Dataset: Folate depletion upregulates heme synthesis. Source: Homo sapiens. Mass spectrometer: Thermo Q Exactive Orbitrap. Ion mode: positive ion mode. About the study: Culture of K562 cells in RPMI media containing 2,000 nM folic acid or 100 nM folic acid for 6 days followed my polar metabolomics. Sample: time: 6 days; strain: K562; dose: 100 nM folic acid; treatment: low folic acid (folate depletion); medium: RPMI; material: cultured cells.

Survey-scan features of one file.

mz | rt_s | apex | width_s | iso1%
124.025 | 542 | 1.5e5 | 15 | -
225.040 | 542 | 1.2e5 | 11 | -
172.061 | 542 | 1.1e5 | 9 | -
72.081 | 544 | 7.1e5 | 15 | -
184.108 | 544 | 6.6e5 | 13 | -
258.061 | 544 | 5.2e5 | 13 | -
302.071 | 544 | 4.4e5 | 15 | -
112.112 | 544 | 4.1e5 | 17 | -
119.045 | 544 | 3.9e5 | 11 | -
259.093 | 544 | 3.6e5 | 13 | -
176.092 | 544 | 2.5e5 | 13 | -
376.129 | 544 | 2.2e5 | 9 | -
226.180 | 544 | 2.1e5 | 15 | -
361.077 | 544 | 1.9e5 | 17 | -
204.087 | 544 | 1.8e5 | 11 | -
172.116 | 544 | 1.7e5 | 11 | -
257.077 | 544 | 1.6e5 | 11 | -
119.086 | 544 | 1.6e5 | 13 | -
172.024 | 544 | 1.6e5 | 15 | -
200.165 | 544 | 1.5e5 | 17 | -
166.071 | 544 | 1.3e5 | 13 | -
228.233 | 544 | 1.3e5 | 15 | -
377.203 | 544 | 1.3e5 | 9 | -
217.082 | 544 | 1.1e5 | 11 | -
179.107 | 544 | 1.1e5 | 9 | -
388.049 | 544 | 1.1e5 | 9 | -
305.098 | 546 | 4.4e5 | 19 | -
73.789 | 546 | 3.9e5 | 15 | -
708.081 | 546 | 2.8e5 | 9 | -
232.083 | 546 | 2.2e5 | 11 | -
203.223 | 546 | 1.9e5 | 11 | -
237.196 | 546 | 1.9e5 | 13 | -
155.107 | 546 | 1.2e5 | 9 | -
136.022 | 546 | 1.2e5 | 9 | -
129.139 | 548 | 1.2e6 | 15 | -
524.059 | 548 | 9.8e5 | 13 | 22
428.037 | 548 | 9.2e5 | 15 | -
152.032 | 548 | 7.4e5 | 19 | -
73.790 | 548 | 5.5e5 | 15 | -
185.033 | 548 | 3.8e5 | 19 | -
